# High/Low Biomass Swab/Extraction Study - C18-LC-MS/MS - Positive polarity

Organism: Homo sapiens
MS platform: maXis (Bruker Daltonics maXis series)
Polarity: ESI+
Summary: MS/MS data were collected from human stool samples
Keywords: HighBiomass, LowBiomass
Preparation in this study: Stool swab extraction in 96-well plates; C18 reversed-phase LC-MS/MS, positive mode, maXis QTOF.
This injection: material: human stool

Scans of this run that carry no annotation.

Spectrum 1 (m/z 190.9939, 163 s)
TALL (>30%): 87.046, 105.033, 106.035, 107.932, 116.972, 126.950, 130.087, 133.977, 138.054, 139.984, 143.991, 148.972, 149.966, 151.037, 163.034, 167.979, 168.990, 179.998

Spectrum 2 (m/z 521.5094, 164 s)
TALL (>30%): 133.084, 160.989, 229.921, 240.091, 244.992, 330.050, 346.115, 355.237, 376.713, 432.103, 437.081, 437.110, 462.898, 480.523, 498.482, 511.007, 516.505, 519.415

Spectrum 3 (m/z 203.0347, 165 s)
TALL (>30%): 84.958, 109.104, 112.121, 123.035, 124.043, 130.087, 140.977, 143.108, 143.994, 144.099, 160.974, 162.005, 162.998, 178.998, 179.992, 185.998, 187.043, 188.119

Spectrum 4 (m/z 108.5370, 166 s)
TALL (>30%): 87.006, 96.013, 98.018

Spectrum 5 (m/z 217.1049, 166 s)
TALL (>30%): 105.034, 117.005, 125.097, 176.930, 186.041, 197.008, 204.057, 217.103 | MEDIUM (10-30%): 106.035, 113.962, 146.967, 160.982, 173.080, 176.019, 177.038, 179.001, 194.948, 212.954

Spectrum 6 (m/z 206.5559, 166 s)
TALL (>30%): 85.072, 105.038, 106.038, 125.989, 143.998, 148.095, 149.094, 150.820, 160.991, 162.000, 165.005, 169.072, 173.999, 180.051, 190.087, 194.047, 195.060, 199.131

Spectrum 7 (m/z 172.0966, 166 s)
TALL (>30%): 84.967, 87.041, 97.103, 100.955, 104.014, 108.990, 125.986, 127.111, 130.005, 132.003, 139.032, 150.016, 152.956, 153.092, 162.002, 172.099 | MEDIUM (10-30%): 117.037, 155.068

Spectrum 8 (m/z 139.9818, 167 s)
TALL (>30%): 82.022, 115.966, 128.036, 129.974, 138.058, 139.982

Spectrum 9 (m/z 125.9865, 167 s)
TALL (>30%): 84.960, 88.025, 97.034, 104.970, 111.993, 120.997, 123.029, 125.987 | MEDIUM (10-30%): 83.057, 108.047

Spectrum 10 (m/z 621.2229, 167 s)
TALL (>30%): 220.070, 307.110, 308.115 | MEDIUM (10-30%): 169.045, 238.078, 337.103, 365.143 | SHORT (<10%): 221.078, 309.164, 331.203, 341.096, 357.004, 360.038, 387.176, 403.929, 416.063, 421.274, 489.104

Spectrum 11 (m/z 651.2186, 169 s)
TALL (>30%): 337.105 | MEDIUM (10-30%): 238.079, 307.112, 338.109 | SHORT (<10%): 112.064, 169.041, 178.051, 220.067, 289.119, 308.115, 339.122, 341.253, 360.925, 456.168, 554.929, 572.055, 593.543, 603.079

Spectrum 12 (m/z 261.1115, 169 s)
TALL (>30%): 101.948, 111.071, 161.017, 162.007, 178.996, 180.011, 199.794, 203.022, 207.019, 207.139, 211.081, 215.016, 216.046, 220.030, 221.038, 239.161, 242.067, 254.129

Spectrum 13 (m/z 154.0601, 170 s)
TALL (>30%): 127.034, 154.060 | SHORT (<10%): 82.039, 83.070, 100.018, 101.039, 111.079, 121.045, 122.058, 128.039, 129.042, 135.124, 141.053, 143.093, 144.995, 146.041, 151.038, 151.046

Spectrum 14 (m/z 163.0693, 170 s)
TALL (>30%): 94.919, 105.034, 121.968, 123.035, 131.069, 139.983, 140.992, 143.999, 151.069, 160.040 | MEDIUM (10-30%): 105.053, 117.056, 120.986, 151.035, 156.996 | SHORT (<10%): 97.937, 141.878

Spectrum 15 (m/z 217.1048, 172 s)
TALL (>30%): 105.034, 160.994, 171.144, 195.056, 207.073, 217.104 | MEDIUM (10-30%): 95.088, 125.986, 147.989, 158.084, 166.164, 173.081, 177.015, 179.005, 194.950, 197.013, 207.056, 215.022

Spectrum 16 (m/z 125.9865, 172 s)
TALL (>30%): 84.960, 84.982, 104.039, 115.030 | MEDIUM (10-30%): 99.058, 102.948, 109.102

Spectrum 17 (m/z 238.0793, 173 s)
TALL (>30%): 84.082, 105.034, 113.060, 127.033, 163.075, 163.097, 164.984, 195.015, 196.046, 197.024, 206.033, 221.072, 238.077 | MEDIUM (10-30%): 95.090, 119.085, 159.078, 198.008, 233.055

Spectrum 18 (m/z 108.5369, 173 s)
TALL (>30%): 95.028, 97.027, 97.989, 107.004

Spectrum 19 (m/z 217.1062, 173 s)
TALL (>30%): 217.106 | MEDIUM (10-30%): 105.035, 106.033, 133.973, 146.999, 158.081, 160.990, 173.988, 195.049, 197.010, 206.053 | SHORT (<10%): 151.106, 175.076, 178.999, 189.017, 194.809, 195.131, 196.040

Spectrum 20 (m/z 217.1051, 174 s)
TALL (>30%): 217.105 | MEDIUM (10-30%): 95.084, 105.033, 116.000, 119.037, 143.051, 154.987, 155.076, 157.036, 160.988, 178.996, 183.097, 185.101, 191.018, 191.185, 195.051, 197.010, 206.970

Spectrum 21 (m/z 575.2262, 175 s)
TALL (>30%): 337.103, 365.136 | MEDIUM (10-30%): 164.094, 177.054, 187.027, 233.078, 253.043, 261.116, 276.141, 287.060, 334.129, 339.119, 366.139, 389.080, 448.207, 455.022, 455.311, 558.108

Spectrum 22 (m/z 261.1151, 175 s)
TALL (>30%): 123.082, 143.996, 156.033, 162.007, 163.080, 174.999, 180.019, 188.927, 189.162, 192.138, 202.872, 204.026, 220.954, 221.043, 226.778, 238.083, 242.165, 259.106

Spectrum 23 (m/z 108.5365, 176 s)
TALL (>30%): 79.018, 81.042, 87.002, 87.073, 88.025, 97.027, 97.991, 99.009, 106.035

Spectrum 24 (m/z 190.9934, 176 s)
TALL (>30%): 117.966, 139.981, 149.966, 155.978, 166.985, 167.977, 168.976, 188.127, 189.126 | MEDIUM (10-30%): 83.086, 105.974, 113.962, 130.087, 131.091, 149.952, 154.967, 158.076, 167.063

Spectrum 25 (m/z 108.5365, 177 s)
TALL (>30%): 77.998, 81.001, 86.997, 95.031, 97.028

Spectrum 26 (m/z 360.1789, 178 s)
TALL (>30%): 105.035, 163.075 | MEDIUM (10-30%): 154.033, 164.082, 197.119, 242.060, 257.250, 277.093, 283.082, 297.094, 302.090, 307.192, 308.032, 317.100, 329.137, 341.133, 342.250, 358.177

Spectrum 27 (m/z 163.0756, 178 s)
TALL (>30%): 139.982, 160.052, 163.079 | MEDIUM (10-30%): 84.958, 98.975, 105.033, 121.971, 122.071, 138.999, 140.058, 140.980, 144.053, 145.103, 154.016, 154.080, 157.994, 159.967 | SHORT (<10%): 140.035

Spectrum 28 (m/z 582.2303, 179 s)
TALL (>30%): 337.105 | MEDIUM (10-30%): 105.033, 186.155, 268.116, 269.124, 269.155, 314.183, 314.966, 338.104, 340.122, 343.907, 365.139, 368.065, 411.162, 434.068, 455.761, 521.306, 532.019

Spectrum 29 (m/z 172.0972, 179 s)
TALL (>30%): 98.040, 106.015, 110.086, 117.069, 119.061, 132.001, 133.061, 139.034, 149.940, 150.010, 153.023, 154.013, 155.112, 172.095 | MEDIUM (10-30%): 93.019, 95.047, 120.022, 142.065

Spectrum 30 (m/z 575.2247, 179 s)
TALL (>30%): 171.079, 261.155, 337.107, 338.108, 356.047, 365.136, 491.071 | MEDIUM (10-30%): 233.079, 253.090, 317.015, 341.147, 355.154, 366.136, 367.146, 484.056, 517.156, 565.029, 573.720

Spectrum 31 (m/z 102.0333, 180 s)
TALL (>30%): 79.018, 88.022, 97.029 | MEDIUM (10-30%): 80.032, 88.005, 90.038, 91.026, 100.016, 100.032 | SHORT (<10%): 88.096, 88.117, 89.028, 91.003, 92.120, 99.915

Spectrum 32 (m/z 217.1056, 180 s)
TALL (>30%): 105.033, 112.996, 217.105 | MEDIUM (10-30%): 97.991, 126.040, 158.081, 159.929, 163.064, 166.071, 173.082, 174.156, 179.001, 180.000, 183.016, 185.088, 191.015, 197.005, 204.057

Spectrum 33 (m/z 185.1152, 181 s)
TALL (>30%): 75.024, 82.080, 84.961, 123.121, 134.012, 143.960, 143.994, 145.021, 156.053, 162.006, 163.128, 163.941, 164.120, 168.117, 171.048, 181.128, 182.095, 185.118

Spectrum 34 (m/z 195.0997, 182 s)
TALL (>30%): 98.977, 107.086, 108.960, 109.959, 110.009, 121.970, 125.966, 130.017, 130.042, 136.077, 136.930, 150.032, 155.951, 159.000, 164.943, 177.110, 190.960, 193.087

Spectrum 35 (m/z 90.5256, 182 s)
TALL (>30%): 79.018, 88.023 | MEDIUM (10-30%): 77.013, 87.979 | SHORT (<10%): 77.060, 78.917, 88.070

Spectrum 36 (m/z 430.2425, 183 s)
TALL (>30%): 116.090, 123.117, 164.069, 179.004, 233.076, 245.054, 343.137, 372.234, 406.915, 430.239 | MEDIUM (10-30%): 124.116, 211.060, 242.135, 261.111, 275.062, 283.136, 370.208, 407.054

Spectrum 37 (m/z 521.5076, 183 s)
TALL (>30%): 183.033, 225.087, 288.848, 296.203, 329.054, 337.104, 393.055, 395.747, 410.070, 419.142, 434.968, 435.085, 455.523, 468.002, 498.493, 498.994, 499.749, 509.997

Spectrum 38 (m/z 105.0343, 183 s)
TALL (>30%): 92.519, 105.036

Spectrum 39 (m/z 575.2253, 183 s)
TALL (>30%): 233.082, 261.119, 337.107, 365.133, 396.729 | MEDIUM (10-30%): 239.161, 302.979, 312.820, 366.140, 367.146, 395.008, 418.031, 420.910, 497.001, 512.046, 517.319, 537.573, 570.283

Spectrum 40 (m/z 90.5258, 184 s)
TALL (>30%): 76.516, 79.018, 83.402, 85.520, 88.022, 90.527 | MEDIUM (10-30%): 80.679, 84.528

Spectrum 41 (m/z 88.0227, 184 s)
TALL (>30%): 79.515, 86.004, 88.022

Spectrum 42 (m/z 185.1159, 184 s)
TALL (>30%): 127.091, 143.999, 163.026, 163.115, 171.800, 185.112 | MEDIUM (10-30%): 95.084, 100.989, 117.979, 125.989, 126.084, 128.883, 145.108, 162.012, 166.051, 168.866, 170.064, 179.984

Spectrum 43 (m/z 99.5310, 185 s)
TALL (>30%): 97.030 | MEDIUM (10-30%): 79.014

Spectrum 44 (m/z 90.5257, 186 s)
TALL (>30%): 79.018, 88.022, 89.024 | MEDIUM (10-30%): 87.001

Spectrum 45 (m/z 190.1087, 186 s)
TALL (>30%): 130.087, 167.976, 190.106 | MEDIUM (10-30%): 96.942, 97.993, 119.976, 121.966, 131.082, 137.984, 139.016, 139.981, 150.044, 158.995, 165.982, 168.055, 168.981, 172.090, 176.064

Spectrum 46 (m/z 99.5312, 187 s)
TALL (>30%): 75.916, 79.018, 88.023, 90.006, 90.944, 97.027, 97.994

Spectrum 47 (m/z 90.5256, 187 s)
TALL (>30%): 79.017, 88.023 | MEDIUM (10-30%): 79.796, 85.529, 87.906, 88.528 | SHORT (<10%): 79.631, 88.515

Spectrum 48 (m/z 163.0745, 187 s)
TALL (>30%): 84.962, 105.033, 105.067, 107.074, 109.104, 119.998, 122.045, 126.008, 139.023, 139.983, 140.981, 141.117, 143.972, 144.995, 145.036, 151.068, 160.075, 163.078

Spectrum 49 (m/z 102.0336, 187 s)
TALL (>30%): 79.017, 88.024, 97.029 | MEDIUM (10-30%): 78.995, 84.958, 87.962, 91.024, 98.024, 100.034 | SHORT (<10%): 83.944, 88.094, 93.005, 97.077, 99.076

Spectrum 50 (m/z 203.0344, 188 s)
TALL (>30%): 80.944, 84.958, 95.094, 97.991, 101.057, 105.033, 106.085, 115.998, 144.021, 160.978, 162.010, 173.163, 178.978, 179.990, 180.024, 181.104, 183.076, 201.100

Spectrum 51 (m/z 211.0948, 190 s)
TALL (>30%): 149.059, 211.093 | MEDIUM (10-30%): 105.033, 150.063, 152.954 | SHORT (<10%): 87.049, 106.038, 125.985, 129.976, 141.999, 165.094, 167.010, 174.051, 175.094, 175.155, 189.129, 197.016, 205.084

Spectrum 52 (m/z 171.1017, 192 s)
TALL (>30%): 86.015, 87.049, 88.955, 93.067, 97.104, 98.111, 114.951, 125.096, 126.095, 130.007, 146.958, 150.017, 154.097, 159.050, 169.010, 169.036, 169.058, 171.100

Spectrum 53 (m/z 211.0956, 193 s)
TALL (>30%): 105.034, 149.061, 211.094 | MEDIUM (10-30%): 98.000, 98.999, 125.970, 125.991, 130.086, 149.103, 153.052, 155.066, 167.067, 167.087, 168.073, 173.954, 175.118, 183.178, 193.129

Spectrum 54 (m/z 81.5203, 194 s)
TALL (>30%): 79.016 | MEDIUM (10-30%): 79.349

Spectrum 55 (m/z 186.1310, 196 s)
TALL (>30%): 85.963, 114.956, 116.000, 127.093, 143.060, 143.972, 143.997, 145.002, 145.108, 151.113, 153.052, 163.116, 164.031, 169.973, 172.100, 180.014, 182.128, 186.134

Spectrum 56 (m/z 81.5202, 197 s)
TALL (>30%): 79.019

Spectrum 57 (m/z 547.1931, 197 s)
TALL (>30%): 337.105 | MEDIUM (10-30%): 95.053, 337.178, 338.111, 517.966, 526.991, 533.832 | SHORT (<10%): 181.050, 209.043, 233.080, 273.018, 346.755, 378.180, 383.130, 401.950, 451.070, 459.260, 513.271

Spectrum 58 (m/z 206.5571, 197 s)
TALL (>30%): 87.906, 105.033, 108.014, 131.082, 137.998, 160.992, 162.010, 164.003, 165.000, 167.026, 171.032, 179.134, 180.014, 188.921, 195.053, 196.079, 197.016, 204.051

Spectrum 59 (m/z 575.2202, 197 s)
TALL (>30%): 337.105, 365.135 | MEDIUM (10-30%): 221.087, 298.978, 321.923, 326.035, 337.111, 338.105, 345.849, 365.214, 413.043, 423.095, 429.174, 498.008, 508.099, 523.260, 551.113, 554.924

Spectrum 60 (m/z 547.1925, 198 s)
TALL (>30%): 337.103 | MEDIUM (10-30%): 233.082, 338.112, 339.109 | SHORT (<10%): 160.989, 164.081, 235.050, 235.968, 279.066, 365.132, 373.205, 410.449, 441.118, 483.125, 514.190, 519.002, 532.285, 545.271

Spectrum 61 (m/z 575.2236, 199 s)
TALL (>30%): 356.993, 365.134 | MEDIUM (10-30%): 233.078, 261.111, 292.078, 338.112, 366.137, 367.142, 411.190, 447.143, 492.720, 516.117, 517.174, 521.007, 541.975, 554.535, 555.514, 560.247

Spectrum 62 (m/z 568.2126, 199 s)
TALL (>30%): 160.994, 183.035, 183.097, 255.102, 288.106, 321.937, 337.106, 338.109, 356.088, 365.149, 395.997, 398.859, 424.065, 443.099, 450.179, 478.238, 511.408, 533.327

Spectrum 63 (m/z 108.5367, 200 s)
TALL (>30%): 77.020, 86.008, 90.903, 97.994, 106.033 | MEDIUM (10-30%): 97.025

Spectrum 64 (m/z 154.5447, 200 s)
TALL (>30%): 98.973, 104.906, 105.032, 109.098, 112.075, 131.970, 142.042, 143.039, 143.074, 144.037, 145.013, 145.065, 146.024, 149.031, 149.962, 152.043 | MEDIUM (10-30%): 139.069, 151.972

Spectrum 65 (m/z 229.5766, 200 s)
TALL (>30%): 100.989, 105.035, 149.060, 149.964, 150.069, 151.125, 152.983, 162.007, 164.038, 179.001, 186.028, 188.092, 191.051, 199.988, 209.066, 211.099, 211.127, 213.099

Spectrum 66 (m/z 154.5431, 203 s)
TALL (>30%): 95.090, 99.052, 100.997, 105.033, 109.101, 109.907, 109.957, 113.966, 114.962, 126.037, 132.054, 137.014, 143.996, 144.061, 145.022, 149.013 | MEDIUM (10-30%): 144.032, 149.988

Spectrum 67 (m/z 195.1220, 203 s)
TALL (>30%): 79.016, 89.065, 108.086, 109.923, 111.077, 134.941, 137.094, 141.091, 153.956, 155.123, 171.959, 172.061, 172.943, 179.001, 179.076, 180.043, 184.053, 195.121

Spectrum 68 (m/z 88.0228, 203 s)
TALL (>30%): 85.523, 88.025

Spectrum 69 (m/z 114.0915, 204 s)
TALL (>30%): 114.091 | MEDIUM (10-30%): 111.027

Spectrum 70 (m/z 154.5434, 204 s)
TALL (>30%): 81.071, 85.062, 95.080, 99.082, 105.033, 109.099, 111.079, 115.043, 116.002, 119.000, 133.013, 138.105, 143.043, 145.019, 150.054

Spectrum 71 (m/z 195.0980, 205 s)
TALL (>30%): 105.034, 105.978, 108.051, 136.075, 146.962, 149.135, 153.077, 154.969, 174.090, 175.102, 176.840, 192.011, 195.094 | MEDIUM (10-30%): 133.084, 171.964, 175.065, 177.094, 193.045

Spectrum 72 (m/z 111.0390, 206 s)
TALL (>30%): 88.024, 96.008, 97.027 | MEDIUM (10-30%): 87.005, 90.006, 91.028, 98.006, 99.014, 100.022, 111.041 | SHORT (<10%): 89.088, 108.006, 108.128

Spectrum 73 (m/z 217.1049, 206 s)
TALL (>30%): 105.034, 215.026, 217.105 | MEDIUM (10-30%): 97.988, 106.039, 153.028, 159.040, 178.964, 179.001, 181.122, 183.102, 185.074, 187.122, 194.970, 195.042, 195.112, 204.052, 207.056

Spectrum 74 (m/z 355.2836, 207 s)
TALL (>30%): 355.281 | MEDIUM (10-30%): 86.057, 123.121, 164.086, 177.112, 179.001, 186.006, 197.971, 229.978, 238.022, 247.053, 248.938, 267.062, 278.110, 285.093, 313.052, 331.232, 333.131
